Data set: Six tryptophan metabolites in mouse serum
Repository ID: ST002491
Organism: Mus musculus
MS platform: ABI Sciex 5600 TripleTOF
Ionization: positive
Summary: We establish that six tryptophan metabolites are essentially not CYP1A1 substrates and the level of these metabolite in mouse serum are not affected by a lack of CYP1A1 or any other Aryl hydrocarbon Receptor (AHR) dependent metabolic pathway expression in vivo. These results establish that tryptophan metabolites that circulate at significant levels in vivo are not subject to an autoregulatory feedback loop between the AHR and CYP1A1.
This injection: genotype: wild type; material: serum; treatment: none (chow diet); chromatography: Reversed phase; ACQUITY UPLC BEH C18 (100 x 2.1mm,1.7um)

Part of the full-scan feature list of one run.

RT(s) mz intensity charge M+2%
1124 122.9628 2.1e2 - -
1127 664.4509 1.2e3 1 -
1127 635.5198 1.9e2 - -
1132 207.1124 4.9e2 - -
1132 561.4055 4.8e2 - -
1132 803.5916 4.0e2 - -
1132 320.1630 2.7e2 - -
1134 413.2177 2.1e3 - -
1134 283.2621 1.5e3 - -
1134 247.2411 1.4e3 - -
1134 414.0320 1.0e3 - -
1134 410.2099 9.9e2 - -
1134 384.2588 9.5e2 - -
1134 559.1475 9.3e2 1 81
1134 765.6208 8.2e2 - -
1134 493.2453 8.1e2 - -
1134 565.4053 7.4e2 - -
1134 771.6143 7.4e2 - -
1134 791.5978 6.9e2 - -
1134 789.6071 5.5e2 - -
1134 633.4320 5.4e2 - -
1134 497.3407 5.3e2 - -
1134 524.2956 5.3e2 - -
1134 844.6367 5.2e2 - -
1134 658.5083 4.7e2 - -
1134 671.4456 4.3e2 - -
1134 815.5834 4.2e2 - -
1134 425.2797 3.5e2 - -
1134 315.1095 3.3e2 - -
1134 421.3267 2.5e2 - -
1134 136.1113 2.4e2 - -
1134 742.9600 2.1e2 - -
1137 198.1262 2.2e3 - -
1137 443.3333 1.6e3 - -
1137 600.3987 1.5e3 - -
1137 943.7122 1.5e3 1 -
1137 716.5498 1.3e3 - -
1137 675.5105 1.2e3 - -
1137 441.2513 1.1e3 - -
1137 661.4659 1.0e3 - -
1137 687.4776 9.5e2 - -
1137 343.1353 9.4e2 - -
1137 513.1421 9.3e2 - -
1137 411.2140 9.0e2 - -
1137 939.6859 8.8e2 - -
1137 621.2988 8.5e2 - -
1137 644.5268 8.1e2 - -
1137 541.1757 7.7e2 - -
1137 969.7297 7.2e2 - -
1137 900.6906 7.1e2 - -
1137 814.6151 7.1e2 - -
1137 928.7243 7.0e2 - -
1137 807.6012 6.7e2 - -
1137 619.5241 6.7e2 - -
1137 873.6699 6.5e2 - -
1137 730.2406 6.4e2 1 -
1137 329.1573 6.4e2 - -
1137 673.4999 6.2e2 - -
1137 689.4862 6.0e2 - -
1137 942.7015 5.7e2 - -
1137 915.6845 5.6e2 - -
1137 469.3289 5.4e2 - -
1137 552.5039 5.3e2 - -
1137 783.6039 5.2e2 - -
1137 439.2111 5.2e2 - -
1137 677.5243 4.9e2 - -
1137 731.5724 4.7e2 - -
1137 651.5058 4.2e2 - -
1137 451.3011 3.7e2 - -
1137 468.3783 3.6e2 - -
1137 826.6193 3.1e2 - -
1137 393.2942 3.1e2 - -
1137 703.4612 3.0e2 - -
1137 465.3611 2.7e2 - -
1140 269.2464 2.3e3 - -
1140 251.2359 1.4e3 - -
1140 704.4833 1.2e3 - -
1140 743.5704 1.0e3 - -
1140 800.6034 8.9e2 - -
1140 705.4869 8.9e2 - -
1140 708.1655 8.8e2 - -
1140 366.1392 7.7e2 - -
1140 710.1698 7.3e2 - -
1140 485.2304 7.2e2 - -
1140 691.5079 6.7e2 - -
1140 495.3690 6.6e2 - -
1140 949.7703 6.5e2 - -
1140 841.6163 6.5e2 - -
1140 663.4488 5.8e2 - -
1140 650.4336 5.6e2 - -
1140 366.1920 5.3e2 - -
1140 793.6061 4.6e2 - -
1140 921.6709 4.6e2 - -
1140 675.4755 3.8e2 - -
1140 583.3241 3.6e2 - -
1140 967.7152 3.4e2 - -
1140 399.2506 3.3e2 - -
1142 236.1607 4.0e2 - -
1142 902.7020 3.2e2 - -
1142 909.5392 3.0e2 - -
